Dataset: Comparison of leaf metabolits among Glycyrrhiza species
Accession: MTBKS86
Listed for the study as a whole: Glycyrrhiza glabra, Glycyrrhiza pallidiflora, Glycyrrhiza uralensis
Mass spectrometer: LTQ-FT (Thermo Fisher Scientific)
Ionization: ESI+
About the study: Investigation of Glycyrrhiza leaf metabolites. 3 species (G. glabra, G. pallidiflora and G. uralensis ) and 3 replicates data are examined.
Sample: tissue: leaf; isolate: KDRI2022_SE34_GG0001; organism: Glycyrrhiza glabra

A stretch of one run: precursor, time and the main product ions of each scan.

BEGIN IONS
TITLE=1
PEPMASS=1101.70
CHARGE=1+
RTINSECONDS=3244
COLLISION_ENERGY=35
339.20 7
372.26 3
391.36 3
485.33 17
486.27 9
504.40 6
514.19 2
607.36 10
619.49 3
632.51 3
637.28 2
647.37 26
665.28 100
833.50 2
859.45 2
891.46 6
892.51 5
970.52 4
988.46 2
1043.46 19
1073.80 3
1083.55 31
END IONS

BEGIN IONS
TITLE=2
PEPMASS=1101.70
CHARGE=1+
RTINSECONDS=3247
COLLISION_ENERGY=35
339.18 5
357.08 2
372.20 2
391.20 3
485.27 14
486.36 7
504.15 4
514.18 2
598.33 3
607.32 13
647.29 25
665.27 100
730.46 2
745.31 4
859.59 3
891.40 11
892.43 7
970.50 6
988.48 5
1043.57 19
1073.46 2
1083.60 32
END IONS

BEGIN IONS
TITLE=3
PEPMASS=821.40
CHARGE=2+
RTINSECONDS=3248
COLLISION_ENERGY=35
478.34 23
648.39 19
660.17 18
668.53 57
676.89 19
682.27 62
682.89 24
690.81 19
725.18 29
733.43 26
738.80 25
739.45 19
799.05 25
804.54 59
812.75 100
1133.53 31
1169.44 40
1170.53 20
1226.58 47
1227.62 27
1246.60 39
1247.60 18
END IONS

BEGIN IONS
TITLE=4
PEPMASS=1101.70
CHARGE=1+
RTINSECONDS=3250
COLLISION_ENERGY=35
339.23 6
372.23 3
391.33 3
485.29 17
486.19 7
504.31 8
514.25 3
536.30 2
598.40 4
607.34 11
632.36 2
647.33 27
665.27 100
745.31 3
834.39 2
891.51 7
892.40 4
970.43 6
988.40 3
1043.47 20
1073.60 2
1083.49 26
END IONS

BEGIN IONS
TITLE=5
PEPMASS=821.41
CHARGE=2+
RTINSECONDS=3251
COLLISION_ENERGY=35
478.22 36
660.22 25
668.52 71
677.03 44
682.24 71
682.90 82
730.28 30
739.10 82
798.98 36
799.59 27
803.75 35
804.54 79
812.40 62
813.16 100
962.56 24
1133.49 57
1169.52 74
1170.47 26
1226.51 78
1227.56 35
1246.55 58
1247.64 31
END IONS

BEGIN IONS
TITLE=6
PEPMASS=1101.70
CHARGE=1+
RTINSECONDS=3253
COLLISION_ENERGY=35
339.23 8
391.17 3
485.49 21
486.43 5
504.17 4
514.22 3
535.73 3
536.44 3
598.37 3
607.28 11
632.40 3
637.49 2
647.37 33
665.28 100
833.66 3
891.37 4
892.38 9
970.50 5
988.38 4
1043.44 25
1073.69 4
1083.51 30
END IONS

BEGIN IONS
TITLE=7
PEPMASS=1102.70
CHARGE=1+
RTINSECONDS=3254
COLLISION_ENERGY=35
339.30 7
485.44 21
486.35 25
504.58 3
599.38 3
607.37 8
608.19 5
633.39 6
647.32 22
648.40 34
665.36 78
666.40 100
746.36 5
835.50 3
891.89 4
892.52 7
893.23 12
971.50 5
989.35 9
1043.96 8
1044.65 15
1084.65 44
END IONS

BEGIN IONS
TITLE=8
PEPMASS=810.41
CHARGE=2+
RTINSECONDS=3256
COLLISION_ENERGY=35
308.21 3
538.41 2
666.03 15
671.17 2
679.99 56
713.73 2
722.56 17
727.66 6
736.51 100
780.36 2
787.91 15
788.57 5
792.76 4
793.46 6
801.42 2
994.39 5
1065.51 8
1066.58 2
1164.54 22
1165.62 9
1221.56 10
1222.62 4
END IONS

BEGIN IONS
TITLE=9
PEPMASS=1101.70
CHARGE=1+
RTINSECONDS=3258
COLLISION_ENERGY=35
339.26 6
391.33 2
485.23 14
486.21 7
504.18 6
514.09 4
536.34 2
607.33 8
619.30 2
647.41 30
665.36 100
745.53 3
834.35 2
859.43 2
873.89 2
891.45 6
892.38 8
970.55 3
988.66 2
1043.49 20
1073.72 3
1083.65 31
END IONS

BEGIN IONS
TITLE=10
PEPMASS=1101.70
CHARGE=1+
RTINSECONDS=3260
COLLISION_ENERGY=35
339.12 7
372.39 2
391.32 4
485.29 14
486.26 6
504.33 5
514.27 2
607.41 11
619.49 2
632.19 2
637.43 2
647.26 29
665.36 100
745.34 6
833.66 2
834.49 2
891.50 8
892.38 5
970.59 2
988.62 7
1043.44 16
1083.62 31
END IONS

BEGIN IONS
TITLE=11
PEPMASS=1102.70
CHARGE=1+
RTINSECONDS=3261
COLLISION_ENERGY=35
339.24 6
372.25 6
485.32 18
486.25 18
487.16 4
504.18 6
514.47 4
598.27 3
599.34 3
607.22 9
608.32 10
647.46 19
648.44 19
665.36 91
666.35 100
745.91 4
835.40 4
892.44 12
893.47 7
971.37 5
1044.47 30
1084.51 45
END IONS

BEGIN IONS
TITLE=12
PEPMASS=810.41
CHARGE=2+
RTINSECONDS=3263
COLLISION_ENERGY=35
308.26 2
456.26 2
538.20 2
666.01 16
671.18 2
680.01 56
722.56 15
727.58 5
736.53 100
787.88 11
788.51 7
793.15 9
801.60 2
994.39 4
995.40 2
1065.45 9
1066.55 3
1164.52 21
1165.64 9
1221.52 9
1222.65 4
1358.61 2
END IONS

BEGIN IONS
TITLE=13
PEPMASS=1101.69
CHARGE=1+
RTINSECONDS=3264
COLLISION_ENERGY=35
339.17 5
372.29 2
391.26 5
485.34 12
486.21 5
514.32 2
598.34 4
607.34 10
616.17 2
619.43 2
632.52 3
647.34 23
665.29 100
834.04 4
859.55 3
873.48 2
891.40 5
892.32 3
970.42 5
988.54 3
1043.44 22
1083.56 27
END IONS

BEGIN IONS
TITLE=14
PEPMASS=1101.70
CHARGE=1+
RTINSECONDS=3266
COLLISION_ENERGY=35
339.28 4
357.44 3
391.26 6
485.31 15
486.32 6
504.18 3
514.24 3
536.35 3
607.34 9
632.37 4
647.27 21
665.35 100
745.32 2
778.63 2
834.41 3
891.42 6
892.51 6
970.48 5
988.53 3
1043.51 22
1073.62 5
1083.63 29
END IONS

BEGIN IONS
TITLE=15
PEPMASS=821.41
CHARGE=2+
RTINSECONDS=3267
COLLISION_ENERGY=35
648.31 24
668.51 62
677.12 24
682.30 56
682.91 39
691.07 26
702.08 24
725.08 30
733.65 29
738.97 58
799.01 24
804.31 76
805.14 20
812.40 52
813.14 100
962.52 22
1133.51 30
1169.49 38
1226.54 46
1227.54 30
1246.60 28
1247.63 25
END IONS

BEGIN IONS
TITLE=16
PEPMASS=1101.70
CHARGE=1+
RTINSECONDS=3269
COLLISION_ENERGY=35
339.23 5
391.12 3
485.35 17
486.31 5
504.30 5
514.37 4
598.36 3
607.44 11
632.29 4
647.38 27
665.28 100
712.33 2
745.36 2
834.34 4
859.39 2
891.33 8
892.45 7
970.60 3
988.46 4
1043.51 21
1073.39 3
1083.67 35
END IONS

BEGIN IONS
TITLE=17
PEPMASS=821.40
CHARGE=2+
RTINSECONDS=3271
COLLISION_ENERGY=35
478.24 21
648.48 14
668.56 55
677.05 17
682.53 63
690.99 19
725.15 20
733.58 31
739.08 33
791.72 14
804.29 40
805.09 23
812.73 100
813.54 27
1133.52 30
1134.49 13
1169.50 29
1170.50 14
1226.48 35
1227.52 23
1246.62 37
1247.57 17
END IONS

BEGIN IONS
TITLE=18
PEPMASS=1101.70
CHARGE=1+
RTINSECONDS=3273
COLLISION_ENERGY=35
339.22 8
357.22 2
391.28 2
485.23 16
486.26 10
504.27 3
536.15 2
598.31 4
607.25 12
632.24 3
637.27 2
647.32 26
665.30 100
833.97 2
873.63 3
875.33 2
891.39 8
892.48 6
970.45 4
988.70 3
1043.46 16
1083.63 29
END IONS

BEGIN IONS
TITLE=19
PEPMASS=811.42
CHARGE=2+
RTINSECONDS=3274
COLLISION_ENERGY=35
665.87 5
666.55 12
679.92 15
680.55 43
722.92 16
727.72 4
728.41 3
736.40 26
737.07 100
788.34 15
789.12 8
793.78 10
801.88 3
995.54 4
1065.51 5
1066.49 6
1164.62 10
1165.61 15
1166.60 5
1221.48 3
1222.54 7
1223.55 3
END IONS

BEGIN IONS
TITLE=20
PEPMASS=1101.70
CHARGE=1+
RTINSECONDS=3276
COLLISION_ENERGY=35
339.27 4
357.16 2
372.34 2
485.23 16
486.30 12
504.29 4
514.39 3
598.30 4
607.22 9
632.41 4
637.34 2
647.30 27
665.32 100
745.52 3
834.45 3
859.28 2
891.39 5
892.48 9
970.40 4
988.42 2
1043.40 22
1083.64 28
END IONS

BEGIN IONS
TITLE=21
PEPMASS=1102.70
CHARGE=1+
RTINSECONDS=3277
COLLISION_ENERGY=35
339.21 5
485.32 15
486.33 23
487.38 4
504.28 6
505.27 4
515.20 4
536.20 4
607.37 6
608.35 5
647.25 19
648.32 28
665.26 61
666.38 100
745.56 4
746.22 5
892.43 9
893.19 5
971.07 7
1043.49 5
1044.35 29
1084.51 45
END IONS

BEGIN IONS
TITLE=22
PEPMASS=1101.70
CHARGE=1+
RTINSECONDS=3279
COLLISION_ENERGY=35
339.20 4
372.40 2
391.18 3
485.25 12
486.35 6
504.40 4
514.24 3
598.35 2
607.24 7
632.46 3
647.40 22
665.29 100
745.47 3
834.18 7
859.53 3
874.39 2
891.31 7
892.37 4
970.50 6
988.41 2
1043.53 16
1083.61 26
END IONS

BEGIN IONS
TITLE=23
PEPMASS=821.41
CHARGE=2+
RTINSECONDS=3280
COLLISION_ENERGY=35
478.31 20
648.45 19
668.45 61
677.01 29
682.43 74
693.47 19
701.91 22
725.16 36
733.65 36
739.00 37
799.10 36
804.37 44
812.66 100
813.49 20
962.55 23
1133.50 33
1169.51 38
1170.57 24
1226.50 51
1227.57 21
1246.64 38
1247.82 26
END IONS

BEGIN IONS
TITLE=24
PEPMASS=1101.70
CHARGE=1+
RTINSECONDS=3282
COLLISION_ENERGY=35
339.19 4
391.31 4
485.40 12
486.35 7
504.35 4
514.32 4
536.16 3
598.24 3
607.35 9
632.38 2
637.29 2
647.28 26
665.36 100
834.40 3
859.32 2
875.14 2
891.48 5
892.52 7
970.53 6
988.45 3
1043.39 19
1083.56 33
END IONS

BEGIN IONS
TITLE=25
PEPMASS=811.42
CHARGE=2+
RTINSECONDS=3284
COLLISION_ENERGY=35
665.83 5
666.56 10
679.81 21
680.52 43
722.37 5
723.19 14
727.71 4
728.50 4
736.33 43
737.06 100
788.22 19
789.00 8
793.29 7
794.10 7
801.82 5
1065.49 6
1066.47 6
1164.53 14
1165.54 16
1166.53 5
1221.56 5
1222.60 7
END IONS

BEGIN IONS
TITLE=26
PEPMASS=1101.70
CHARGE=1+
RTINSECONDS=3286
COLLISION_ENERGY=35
339.20 5
357.19 4
485.30 15
486.30 5
504.42 3
514.27 3
607.33 9
619.51 2
632.35 3
647.22 27
665.28 100
730.30 2
745.30 3
834.29 4
875.15 2
891.36 7
892.33 5
970.56 4
988.48 7
1043.41 16
1073.55 3
1083.50 23
END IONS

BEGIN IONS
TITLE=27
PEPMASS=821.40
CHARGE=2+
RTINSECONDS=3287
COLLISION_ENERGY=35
396.34 18
421.34 18
478.36 21
668.54 64
682.60 100
690.78 21
702.07 19
724.79 20
733.54 36
738.95 42
798.93 26
804.26 74
812.44 59
813.15 78
962.30 18
1070.50 20
1133.49 47
1169.46 49
1170.49 37
1226.50 52
1227.54 34
1246.64 47
END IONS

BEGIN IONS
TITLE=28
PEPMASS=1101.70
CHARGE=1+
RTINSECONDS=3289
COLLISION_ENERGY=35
339.21 8
391.22 4
485.27 14
486.27 9
504.22 4
514.34 2
536.23 2
598.29 2
607.29 11
632.42 2
647.33 20
665.29 100
712.33 2
745.25 4
834.36 2
859.32 2
891.39 4
892.38 5
970.41 3
988.54 5
1043.45 19
1083.56 26
END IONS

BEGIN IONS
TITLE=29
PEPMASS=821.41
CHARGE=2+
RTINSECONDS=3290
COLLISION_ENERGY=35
478.25 19
648.35 21
668.60 54
676.87 24
682.47 66
690.98 19
702.05 21
725.00 20
733.59 24
738.81 30
799.41 13
804.15 42
812.73 100
813.57 12
1070.27 13
1133.52 25
1169.49 30
1170.39 18
1226.48 34
1227.57 21
1246.64 25
1247.72 16
END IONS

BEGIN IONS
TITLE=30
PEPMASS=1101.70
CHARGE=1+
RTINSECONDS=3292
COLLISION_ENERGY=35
339.24 5
357.08 2
391.43 2
485.30 18
486.31 6
504.34 3
514.34 3
598.19 2
607.35 9
632.28 3
647.40 25
665.38 100
745.05 2
834.43 3
859.25 3
891.46 4
892.38 7
970.72 4
988.61 3
1043.49 17
1073.73 2
1083.63 25
END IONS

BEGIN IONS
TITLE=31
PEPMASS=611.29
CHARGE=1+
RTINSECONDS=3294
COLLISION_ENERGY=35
195.03 10
196.13 10
197.15 5
236.26 4
237.24 4
365.52 6
366.39 9
367.22 11
369.20 7
397.23 32
398.30 62
399.39 63
436.39 10
437.33 9
438.21 10
448.23 30
449.26 83
450.32 100
578.35 11
579.38 25
593.30 7
594.28 8
END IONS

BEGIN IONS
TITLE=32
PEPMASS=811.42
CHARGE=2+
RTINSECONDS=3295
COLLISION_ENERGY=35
308.30 4
665.82 5
666.53 14
679.83 14
680.50 50
722.81 11
727.92 6
736.73 100
737.47 31
788.28 18
789.04 10
793.27 6
793.97 7
801.90 5
995.46 4
1065.44 5
1066.52 7
1164.48 10
1165.54 19
1166.56 5
1221.64 5
1222.65 7
END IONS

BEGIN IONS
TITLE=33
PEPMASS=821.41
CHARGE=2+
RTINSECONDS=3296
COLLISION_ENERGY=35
478.29 19
668.54 55
677.14 29
682.51 76
683.32 19
690.79 19
691.53 17
702.20 20
733.62 26
739.05 52
804.26 47
805.04 30
812.67 100
813.48 40
1133.50 30
1134.52 21
1169.52 35
1170.49 21
1226.53 41
1227.51 19
1246.58 34
1247.55 22
END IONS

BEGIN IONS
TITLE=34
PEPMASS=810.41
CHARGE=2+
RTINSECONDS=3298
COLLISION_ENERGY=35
308.19 2
439.29 2
456.22 1
538.30 2
666.04 15
671.32 2
680.01 56
722.57 14
727.68 6
736.53 100
780.35 2
788.10 17
792.79 3
793.57 6
801.59 2
994.45 3
1065.53 8
1066.49 2
1164.52 19
1165.67 7
1221.58 9
1222.59 3
END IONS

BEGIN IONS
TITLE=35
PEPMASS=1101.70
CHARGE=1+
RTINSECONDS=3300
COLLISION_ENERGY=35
339.27 7
372.13 4
456.31 2
485.32 17
486.22 6
504.28 2
514.21 2
536.31 4
598.41 2
607.34 5
632.30 3
647.26 27
665.28 100
745.14 2
834.42 2
859.52 2
891.32 6
892.38 2
970.47 5
988.47 4
1043.36 21
1083.65 18
END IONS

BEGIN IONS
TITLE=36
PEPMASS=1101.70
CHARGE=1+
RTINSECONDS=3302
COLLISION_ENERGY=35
339.29 2
356.98 2
372.12 3
485.24 16
486.32 12
504.30 4
536.30 3
598.53 3
607.26 8
619.42 4
632.33 2
647.26 23
665.38 100
712.46 2
745.28 3
834.30 4
891.37 6
892.37 6
970.72 3
988.38 3
1043.51 18
1083.55 31
END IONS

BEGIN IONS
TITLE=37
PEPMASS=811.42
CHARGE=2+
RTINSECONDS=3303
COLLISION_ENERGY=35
666.26 15
667.03 4
680.19 54
680.99 17
722.79 13
723.63 4
728.20 7
736.76 100
737.48 31
788.36 17
789.04 7
793.30 4
794.09 7
802.09 6
995.47 5
1065.44 5
1066.48 7
1164.51 10
1165.53 19
1166.53 6
1221.54 4
1222.60 8
END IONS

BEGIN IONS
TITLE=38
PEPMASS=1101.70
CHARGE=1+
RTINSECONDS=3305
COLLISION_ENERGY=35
339.30 6
391.26 2
485.30 13
486.34 8
504.41 6
514.32 3
598.28 2
607.38 9
632.37 3
637.35 2
647.27 29
665.28 100
745.49 3
833.54 2
857.41 3
891.38 6
892.16 4
970.64 3
988.44 4
1043.37 23
1073.42 3
1083.64 29
END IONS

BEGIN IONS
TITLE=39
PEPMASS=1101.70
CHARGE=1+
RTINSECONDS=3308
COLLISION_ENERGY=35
339.24 8
485.34 18
486.20 10
504.01 4
514.24 4
536.02 3
598.24 4
607.37 9
619.44 3
632.23 3
637.45 2
647.34 30
665.28 100
745.39 3
873.88 3
875.17 2
891.31 5
892.42 7
970.57 3
1043.54 21
1073.41 2
1083.62 24
END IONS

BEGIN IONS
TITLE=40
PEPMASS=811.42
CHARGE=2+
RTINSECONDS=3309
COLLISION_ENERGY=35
666.11 13
666.95 3
679.84 21
680.51 41
722.39 4
723.03 12
727.76 5
728.63 3
736.70 100
737.48 24
788.28 16
789.04 5
793.21 5
794.06 5
802.07 5
1065.47 8
1066.46 6
1164.51 12
1165.55 16
1166.54 4
1221.55 4
1222.57 7
END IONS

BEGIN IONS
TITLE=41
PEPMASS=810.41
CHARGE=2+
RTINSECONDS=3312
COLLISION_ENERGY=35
308.19 2
456.29 2
538.42 2
555.23 2
666.03 14
679.98 53
722.56 15
727.58 4
728.33 2
736.50 100
787.83 12
788.50 6
793.08 9
794.01 2
801.63 2
994.44 5
1065.46 10
1066.55 3
1164.49 19
1165.55 8
1221.58 9
1222.57 3
END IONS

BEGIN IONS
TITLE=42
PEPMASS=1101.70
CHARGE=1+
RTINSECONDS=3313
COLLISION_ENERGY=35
339.23 6
372.31 5
391.24 4
485.25 12
486.27 11
504.18 3
514.35 3
607.33 9
632.29 3
647.39 24
665.34 100
745.57 2
778.36 2
859.42 2
873.57 2
891.37 8
892.29 7
970.43 4
988.70 2
1043.47 20
1073.71 2
1083.61 31
END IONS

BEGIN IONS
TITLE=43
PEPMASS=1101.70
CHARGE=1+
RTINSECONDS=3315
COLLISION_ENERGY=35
339.21 2
372.30 2
391.23 3
485.34 15
486.22 5
504.38 3
514.26 2
607.37 8
632.36 3
637.26 2
647.38 28
665.34 100
745.21 3
833.55 3
834.34 3
859.39 3
891.46 4
892.45 5
970.49 6
988.57 4
1043.48 17
1083.63 24
END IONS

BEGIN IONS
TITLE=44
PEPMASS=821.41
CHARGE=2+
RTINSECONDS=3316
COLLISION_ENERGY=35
396.24 21
478.29 20
668.57 56
676.98 28
682.54 82
725.16 23
733.56 16
739.10 45
799.04 22
804.27 49
805.07 21
812.69 100
813.45 27
1070.44 16
1133.52 33
1134.60 19
1169.49 28
1170.53 23
1226.50 33
1227.51 25
1246.65 38
1247.75 17
END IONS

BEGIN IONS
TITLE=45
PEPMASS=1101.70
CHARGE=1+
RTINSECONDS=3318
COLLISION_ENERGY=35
339.14 5
357.33 2
391.17 3
485.33 15
486.32 10
504.28 3
514.30 3
535.99 2
598.33 3
607.44 7
632.20 3
647.35 26
665.29 100
745.17 6
817.59 2
875.31 3
891.42 7
892.47 4
970.53 3
988.48 2
1043.36 16
1083.48 18
END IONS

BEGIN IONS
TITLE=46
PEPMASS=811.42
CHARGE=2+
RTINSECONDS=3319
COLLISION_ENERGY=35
666.16 15
667.03 4
680.17 54
680.90 12
722.73 15
723.51 6
727.77 4
736.71 100
737.50 27
788.31 19
789.04 5
793.31 6
794.10 7
801.79 4
994.49 4
1065.46 5
1066.50 6
1164.49 12
1165.53 15
1166.54 4
1221.58 5
1222.58 8
END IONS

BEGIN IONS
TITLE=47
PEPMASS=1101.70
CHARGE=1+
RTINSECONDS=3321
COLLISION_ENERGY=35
339.18 5
391.21 3
485.31 22
486.14 9
504.34 4
514.27 3
536.23 3
598.40 3
607.33 9
632.35 3
637.20 2
647.25 30
665.35 100
745.48 4
874.66 2
891.33 6
892.39 10
970.28 4
988.45 2
1043.34 23
1073.61 2
1083.68 20
END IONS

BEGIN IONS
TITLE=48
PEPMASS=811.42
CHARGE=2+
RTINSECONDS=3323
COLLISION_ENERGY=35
666.19 12
667.06 4
679.82 14
680.45 48
681.44 4
722.75 12
723.54 4
727.78 4
736.70 100
737.50 30
788.26 16
788.91 6
793.25 6
793.97 7
801.80 5
1065.49 6
1066.49 7
1164.55 12
1165.54 17
1166.54 5
1221.54 4
1222.55 7
END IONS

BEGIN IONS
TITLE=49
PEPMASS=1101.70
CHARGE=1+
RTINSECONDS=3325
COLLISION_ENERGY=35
339.34 3
357.17 3
372.22 3
391.39 4
485.23 11
486.32 10
504.40 4
514.36 2
536.18 4
598.26 5
607.17 14
632.25 3
647.32 34
665.30 100
745.20 6
834.48 2
891.55 6
892.46 7
970.59 5
988.77 3
1043.58 18
1083.64 24
END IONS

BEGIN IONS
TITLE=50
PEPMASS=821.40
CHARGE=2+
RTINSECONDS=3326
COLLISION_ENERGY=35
478.40 23
668.58 77
669.49 20
677.11 24
682.54 94
691.04 33
725.02 23
733.68 33
739.03 56
799.63 26
804.25 68
805.09 24
812.72 100
813.55 44
1133.47 35
1134.58 19
1169.47 40
1170.49 27
1226.59 48
1227.54 28
1246.58 31
1247.58 29
END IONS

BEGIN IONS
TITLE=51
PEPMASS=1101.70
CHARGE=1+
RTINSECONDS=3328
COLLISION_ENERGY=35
339.26 7
391.12 2
485.29 15
486.34 7
504.37 4
514.30 3
536.35 3
598.27 3
607.24 7
632.49 3
637.24 2
647.25 37
665.30 100
834.24 3
873.53 4
891.33 8
892.32 6
988.45 3
1043.40 20
1073.77 2
1083.09 3
1083.72 25
END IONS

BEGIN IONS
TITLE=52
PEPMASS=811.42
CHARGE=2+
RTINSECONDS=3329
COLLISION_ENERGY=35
308.26 4
666.51 12
680.24 52
681.10 10
723.02 12
727.73 4
728.49 4
736.27 21
737.00 100
737.93 7
788.26 14
789.07 7
793.32 4
794.08 8
802.08 7
994.45 4
1065.45 5
1066.48 5
1164.53 11
1165.55 16
1166.66 5
1222.62 7
END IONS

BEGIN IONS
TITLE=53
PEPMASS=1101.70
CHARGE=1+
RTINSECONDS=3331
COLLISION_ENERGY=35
339.25 5
357.07 2
391.28 3
485.44 15
486.31 4
504.10 5
514.20 4
536.33 2
598.21 2
607.27 11
632.34 4
647.33 18
665.26 100
745.44 3
834.40 2
891.62 5
892.39 3
970.54 3
988.63 2
1043.00 3
1043.60 16
1083.74 29
END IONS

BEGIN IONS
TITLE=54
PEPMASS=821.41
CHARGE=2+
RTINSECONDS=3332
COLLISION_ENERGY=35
668.60 40
669.60 20
677.17 20
682.53 79
690.78 18
693.59 16
702.00 16
725.16 27
733.60 25
739.11 41
799.08 23
804.20 44
804.86 29
812.76 100
813.55 29
1133.50 30
1134.52 22
1169.44 41
1226.47 30
1227.52 21
1246.52 32
1247.53 21
END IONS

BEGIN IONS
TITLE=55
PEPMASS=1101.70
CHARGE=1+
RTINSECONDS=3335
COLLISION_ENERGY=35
339.21 6
391.34 4
485.22 17
486.23 6
504.29 4
514.33 2
598.42 5
607.30 8
619.31 3
632.17 6
637.37 3
647.35 30
665.37 100
745.14 3
891.45 5
892.36 5
970.45 3
988.26 3
1042.94 2
1043.59 16
1073.65 3
1083.71 29
END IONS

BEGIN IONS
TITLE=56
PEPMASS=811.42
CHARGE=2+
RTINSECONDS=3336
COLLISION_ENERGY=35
666.15 13
667.02 4
680.15 55
681.02 17
722.77 12
723.62 4
728.06 6
736.72 100
737.48 29
788.30 16
788.95 7
793.29 7
794.10 7
801.83 5
994.47 3
1065.51 6
1066.50 6
1164.54 11
1165.54 16
1166.57 6
1221.59 5
1222.61 8
END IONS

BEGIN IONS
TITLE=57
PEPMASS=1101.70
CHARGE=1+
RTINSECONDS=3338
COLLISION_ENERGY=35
339.06 4
391.43 4
422.02 1
456.07 1
485.26 17
486.30 5
504.23 2
514.37 4
607.34 11
632.42 3
647.28 23
665.28 100
745.49 3
817.39 1
834.44 1
891.38 5
892.34 3
970.48 4
988.57 3
1043.40 11
1073.56 2
1083.52 20
END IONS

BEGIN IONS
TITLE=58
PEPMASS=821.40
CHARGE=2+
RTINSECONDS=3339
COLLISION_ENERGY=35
478.32 21
648.33 19
659.98 19
668.49 67
676.87 21
682.50 87
690.87 25
702.22 19
733.59 34
738.79 25
799.13 30
804.21 67
812.67 100
962.42 19
1070.49 19
1133.50 39
1169.47 45
1170.55 20
1226.55 52
1227.62 30
1246.63 42
1247.57 21
END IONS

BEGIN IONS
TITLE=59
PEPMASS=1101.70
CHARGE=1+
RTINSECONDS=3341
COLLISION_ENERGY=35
339.25 4
357.19 2
372.31 3
391.31 3
485.19 18
486.15 7
504.27 4
514.16 2
607.30 9
619.39 2
632.37 5
647.30 28
665.30 100
745.49 3
834.13 5
875.58 4
891.33 5
892.39 7
970.44 4
988.62 4
1043.40 16
1083.55 22
END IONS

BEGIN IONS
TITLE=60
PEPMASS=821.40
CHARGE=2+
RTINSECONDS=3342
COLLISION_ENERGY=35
478.25 21
668.58 55
674.00 22
677.52 18
682.72 76
690.78 28
725.12 23
733.57 22
739.09 47
799.16 21
804.20 54
805.13 30
812.65 100
813.41 43
1133.47 37
1134.52 21
1169.52 43
1170.51 22
1226.54 56
1227.60 33
1246.56 45
1247.60 21
END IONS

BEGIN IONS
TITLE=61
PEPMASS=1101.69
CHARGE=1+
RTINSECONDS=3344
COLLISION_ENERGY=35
339.21 7
391.27 4
456.23 2
485.33 12
486.34 8
504.22 7
514.27 4
536.30 2
607.30 10
636.99 2
637.61 3
647.39 33
665.31 100
712.46 3
745.50 2
834.23 2
891.39 4
892.46 8
988.62 2
1043.39 20
1073.39 3
1083.65 28
END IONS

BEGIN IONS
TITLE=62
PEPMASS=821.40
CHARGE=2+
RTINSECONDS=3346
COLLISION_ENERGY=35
478.22 23
648.39 17
668.50 55
677.14 22
682.45 71
690.83 25
725.02 24
733.46 21
739.03 51
747.42 16
799.30 21
804.52 53
812.80 100
962.48 18
1070.44 20
1133.54 30
1169.48 41
1170.52 20
1226.53 47
1227.50 22
1246.69 34
1247.75 19
END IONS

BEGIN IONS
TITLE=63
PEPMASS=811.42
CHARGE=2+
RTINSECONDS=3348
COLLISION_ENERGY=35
665.80 6
666.55 10
680.18 56
681.04 9
722.71 14
727.72 3
728.47 4
736.69 100
737.52 18
788.20 18
789.06 4
793.23 8
794.12 6
801.78 5
994.42 4
1065.49 6
1066.50 5
1164.51 14
1165.56 12
1166.48 3
1221.56 6
1222.61 6
END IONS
